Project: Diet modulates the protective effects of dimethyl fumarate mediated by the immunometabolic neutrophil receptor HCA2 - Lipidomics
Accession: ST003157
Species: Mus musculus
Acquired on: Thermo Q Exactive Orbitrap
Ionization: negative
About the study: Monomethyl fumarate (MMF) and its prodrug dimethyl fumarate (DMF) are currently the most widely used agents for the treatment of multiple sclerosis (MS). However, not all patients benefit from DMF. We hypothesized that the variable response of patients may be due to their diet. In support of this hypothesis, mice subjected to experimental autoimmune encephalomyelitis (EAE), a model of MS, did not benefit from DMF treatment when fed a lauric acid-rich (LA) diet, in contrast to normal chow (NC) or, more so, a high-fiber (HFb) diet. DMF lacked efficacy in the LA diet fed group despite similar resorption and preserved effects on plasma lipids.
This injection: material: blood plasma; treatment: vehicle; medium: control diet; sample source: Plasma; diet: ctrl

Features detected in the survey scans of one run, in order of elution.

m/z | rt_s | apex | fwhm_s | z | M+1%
463.292 | 218 | 1.4e5 | 18 | 1 | 27
413.307 | 218 | 1.0e5 | 11 | - | -
758.311 | 218 | 9.3e4 | 14 | 1 | 33
826.298 | 218 | 7.0e4 | 14 | 1 | 28
342.000 | 218 | 5.7e4 | 33 | - | -
1123.511 | 218 | 5.6e4 | 11 | 1 | 60
894.285 | 218 | 4.2e4 | 14 | - | -
1229.333 | 220 | 3.8e5 | 15 | 1 | 86
674.185 | 220 | 1.6e5 | 20 | 1 | 41
674.221 | 220 | 1.4e5 | 17 | 1 | 43
658.174 | 220 | 1.1e5 | 23 | 1 | 43
672.123 | 220 | 7.2e4 | 15 | 1 | 41
624.145 | 220 | 6.3e4 | 15 | 1 | 39
540.163 | 220 | 5.8e4 | 20 | - | -
1289.392 | 220 | 5.6e4 | 15 | 1 | 61
692.134 | 220 | 4.7e4 | 16 | 1 | 45
682.151 | 223 | 3.0e5 | 17 | 1 | 43
269.249 | 223 | 2.0e5 | 15 | 1 | 21
438.300 | 223 | 1.6e5 | 10 | 1 | 22
466.295 | 223 | 1.4e5 | 10 | 1 | 27
453.263 | 223 | 1.2e5 | 15 | 1 | 27
620.356 | 223 | 9.1e4 | 8 | 1 | 31
377.143 | 223 | 9.0e4 | 8 | - | -
818.126 | 223 | 8.1e4 | 15 | 1 | 52
540.368 | 223 | 8.0e4 | 8 | - | -
568.178 | 223 | 7.5e4 | 17 | 1 | 29
892.389 | 223 | 6.6e4 | 8 | 1 | 48
740.110 | 223 | 6.1e4 | 13 | 1 | 37
676.163 | 223 | 6.0e4 | 28 | 1 | 46
585.160 | 223 | 6.0e4 | 20 | - | -
699.080 | 223 | 5.6e4 | 13 | 1 | 43
650.141 | 223 | 5.3e4 | 15 | 1 | 41
1227.339 | 223 | 4.7e4 | 13 | 1 | 75
981.150 | 223 | 4.4e4 | 13 | 1 | 64
688.344 | 223 | 4.1e4 | 8 | - | -
580.363 | 224 | 3.5e5 | 12 | 1 | 33
520.342 | 224 | 2.8e5 | 12 | 1 | 26
667.309 | 224 | 2.5e5 | 8 | - | -
750.139 | 224 | 2.3e5 | 15 | 1 | 45
462.300 | 224 | 2.1e5 | 10 | - | -
507.316 | 224 | 1.7e5 | 15 | 1 | 24
271.228 | 224 | 1.5e5 | 10 | - | -
735.297 | 224 | 1.1e5 | 8 | - | -
803.285 | 224 | 1.1e5 | 8 | 1 | 30
524.300 | 224 | 9.1e4 | 12 | - | -
600.389 | 224 | 7.0e4 | 12 | - | -
479.279 | 224 | 6.3e4 | 8 | - | -
636.146 | 224 | 5.9e4 | 17 | 1 | 52
586.168 | 224 | 5.4e4 | 25 | 1 | 37
886.114 | 224 | 4.7e4 | 15 | - | -
732.134 | 224 | 4.4e4 | 15 | 1 | 62
600.169 | 224 | 4.3e4 | 15 | - | -
648.351 | 224 | 4.1e4 | 13 | - | -
557.109 | 227 | 4.0e5 | 13 | 1 | 34
485.070 | 227 | 3.8e5 | 13 | 1 | 24
390.269 | 227 | 1.0e5 | 11 | - | -
603.115 | 227 | 5.7e4 | 8 | - | -
520.306 | 227 | 5.1e4 | 10 | - | -
489.278 | 229 | 2.0e5 | 11 | 1 | 30
489.307 | 229 | 1.7e5 | 13 | - | -
618.379 | 229 | 4.6e4 | 15 | - | -
387.035 | 229 | 4.1e4 | 8 | - | -
535.400 | 230 | 5.5e5 | 11 | 1 | 40
1137.526 | 230 | 2.9e5 | 19 | 1 | 68
626.321 | 230 | 2.1e5 | 26 | - | -
1431.663 | 230 | 1.8e5 | 26 | - | -
694.430 | 230 | 1.7e5 | 9 | 1 | 47
533.333 | 230 | 1.6e5 | 13 | 1 | 23
424.286 | 230 | 1.6e5 | 9 | - | -
295.264 | 230 | 1.4e5 | 13 | - | -
694.308 | 230 | 1.3e5 | 9 | - | -
1205.515 | 230 | 1.3e5 | 11 | 1 | 67
557.383 | 230 | 1.3e5 | 9 | - | -
748.363 | 230 | 1.2e5 | 9 | - | -
1273.499 | 230 | 8.9e4 | 9 | 1 | 77
634.409 | 230 | 8.5e4 | 9 | - | -
909.303 | 230 | 8.2e4 | 9 | - | -
957.328 | 230 | 8.1e4 | 9 | - | -
935.347 | 230 | 8.1e4 | 9 | - | -
816.352 | 230 | 7.9e4 | 9 | - | -
766.308 | 230 | 7.7e4 | 9 | - | -
884.339 | 230 | 7.1e4 | 9 | - | -
830.284 | 230 | 5.3e4 | 9 | - | -
952.326 | 230 | 4.7e4 | 9 | - | -
1020.315 | 230 | 4.2e4 | 15 | - | -
294.179 | 230 | 4.0e4 | 9 | - | -
395.220 | 233 | 3.8e5 | 8 | - | -
850.597 | 233 | 3.6e5 | 8 | 1 | 40
918.585 | 233 | 2.6e5 | 8 | - | -
1509.935 | 233 | 1.8e5 | 8 | - | -
1271.725 | 233 | 1.6e5 | 22 | - | -
680.376 | 233 | 1.5e5 | 26 | 1 | 25
1122.545 | 233 | 1.5e5 | 7 | - | -
297.243 | 233 | 1.4e5 | 19 | - | -
644.394 | 233 | 1.4e5 | 11 | - | -
1131.681 | 233 | 6.9e4 | 9 | - | -
607.459 | 233 | 5.9e4 | 9 | - | -
1363.675 | 235 | 4.1e5 | 13 | 1 | 57
1810.023 | 235 | 7.2e4 | 20 | - | -
568.399 | 237 | 5.3e5 | 15 | - | -
2342.405 | 237 | 5.2e5 | 12 | 1 | 87
1217.671 | 237 | 2.5e5 | 22 | 1 | 62
1887.038 | 237 | 2.4e5 | 22 | 1 | 89
2865.739 | 237 | 2.4e5 | 10 | 1 | 166
2412.386 | 237 | 1.7e5 | 18 | - | -
1063.692 | 237 | 1.3e5 | 22 | - | -
1309.704 | 237 | 1.2e5 | 22 | - | -
1766.083 | 237 | 1.1e5 | 12 | - | -
652.323 | 237 | 1.1e5 | 22 | - | -
627.324 | 237 | 7.6e4 | 22 | - | -
1298.694 | 237 | 7.1e4 | 22 | - | -
1819.048 | 239 | 5.9e5 | 15 | 1 | 101
1081.698 | 239 | 5.7e5 | 13 | 1 | 69
1105.740 | 239 | 5.1e5 | 10 | 1 | 62
1135.751 | 239 | 5.0e5 | 10 | 1 | 53
2797.766 | 239 | 4.9e5 | 12 | - | -
509.288 | 239 | 4.6e5 | 10 | - | -
1605.057 | 239 | 3.9e5 | 10 | 1 | 115
1390.722 | 239 | 3.4e5 | 12 | 1 | 60
1673.047 | 239 | 2.9e5 | 13 | 1 | 63
1203.739 | 239 | 2.8e5 | 20 | 1 | 41
1700.062 | 239 | 2.7e5 | 10 | 1 | 60
1031.705 | 239 | 2.6e5 | 10 | - | -
1632.078 | 239 | 2.5e5 | 10 | - | -
1108.716 | 239 | 2.4e5 | 15 | 1 | 71
1173.730 | 239 | 2.1e5 | 15 | 1 | 68
585.352 | 239 | 2.1e5 | 20 | - | -
1915.090 | 239 | 2.0e5 | 10 | - | -
1768.047 | 239 | 2.0e5 | 10 | 1 | 73
1175.686 | 239 | 1.9e5 | 13 | - | -
2196.405 | 239 | 1.9e5 | 15 | - | -
568.000 | 239 | 1.9e5 | 8 | - | -
437.266 | 239 | 1.7e5 | 15 | - | -
2130.413 | 239 | 1.7e5 | 15 | - | -
1221.682 | 239 | 1.7e5 | 13 | - | -
1243.669 | 239 | 1.5e5 | 20 | 1 | 112
1741.030 | 239 | 1.5e5 | 15 | 1 | 72
2199.412 | 239 | 1.4e5 | 10 | - | -
698.319 | 239 | 1.3e5 | 20 | - | -
816.539 | 239 | 1.2e5 | 13 | - | -
1728.104 | 239 | 1.2e5 | 12 | - | -
405.189 | 239 | 1.1e5 | 22 | - | -
344.004 | 239 | 1.1e5 | 22 | - | -
311.202 | 239 | 9.9e4 | 19 | - | -
889.342 | 239 | 9.6e4 | 22 | - | -
1527.035 | 243 | 6.9e5 | 11 | 1 | 93
1061.679 | 243 | 5.1e5 | 11 | - | -
568.422 | 243 | 4.3e5 | 15 | - | -
371.220 | 243 | 4.0e5 | 9 | - | -
1149.684 | 243 | 3.5e5 | 22 | 1 | 82
1176.698 | 243 | 2.4e5 | 15 | 1 | 59
867.360 | 243 | 2.3e5 | 24 | 1 | 52
606.302 | 243 | 2.2e5 | 15 | - | -
309.279 | 243 | 2.1e5 | 11 | - | -
1796.087 | 243 | 1.1e5 | 15 | - | -
713.286 | 243 | 1.1e5 | 20 | - | -
1289.669 | 243 | 1.0e5 | 18 | 1 | 101
1071.661 | 246 | 5.7e5 | 14 | 1 | 55
1595.022 | 246 | 4.4e5 | 14 | - | -
1663.011 | 246 | 2.8e5 | 14 | 1 | 93
1185.731 | 246 | 2.6e5 | 15 | - | -
1241.715 | 246 | 2.1e5 | 20 | 1 | 57
1458.708 | 246 | 1.7e5 | 22 | 1 | 78
1285.661 | 246 | 1.4e5 | 24 | - | -
1253.714 | 246 | 1.4e5 | 18 | - | -
1365.682 | 246 | 1.2e5 | 24 | - | -
592.323 | 246 | 8.4e4 | 15 | - | -
548.297 | 249 | 6.4e5 | 16 | 1 | 27
537.417 | 249 | 6.0e5 | 10 | - | -
379.159 | 249 | 5.1e5 | 9 | - | -
1139.649 | 249 | 3.4e5 | 17 | - | -
361.163 | 249 | 3.1e5 | 26 | - | -
563.433 | 249 | 2.8e5 | 7 | 1 | 32
293.176 | 249 | 2.7e5 | 26 | - | -
713.131 | 249 | 2.6e5 | 7 | - | -
1207.638 | 249 | 2.3e5 | 7 | - | -
616.285 | 249 | 1.9e5 | 9 | - | -
1275.624 | 249 | 1.5e5 | 7 | - | -
559.399 | 249 | 1.5e5 | 7 | - | -
694.310 | 249 | 1.4e5 | 9 | - | -
684.274 | 249 | 1.3e5 | 9 | - | -
457.296 | 249 | 1.3e5 | 7 | - | -
762.298 | 249 | 1.1e5 | 11 | - | -
1003.335 | 249 | 9.9e4 | 28 | - | -
507.331 | 249 | 9.6e4 | 7 | - | -
481.333 | 249 | 9.5e4 | 11 | - | -
1499.653 | 249 | 9.1e4 | 7 | 1 | 54
485.070 | 249 | 8.3e4 | 7 | - | -
935.350 | 249 | 7.2e4 | 9 | - | -
565.335 | 249 | 6.8e4 | 7 | - | -
538.272 | 249 | 6.0e4 | 9 | - | -
1343.612 | 249 | 5.7e4 | 7 | - | -
653.342 | 249 | 5.2e4 | 9 | - | -
279.233 | 251 | 7.2e5 | 9 | - | -
840.314 | 251 | 4.5e5 | 18 | 1 | 40
347.221 | 251 | 4.5e5 | 9 | 1 | 20
315.042 | 251 | 3.0e5 | 13 | - | -
908.303 | 251 | 2.9e5 | 11 | 1 | 41
976.291 | 251 | 2.0e5 | 8 | 1 | 36
409.312 | 251 | 1.1e5 | 11 | - | -
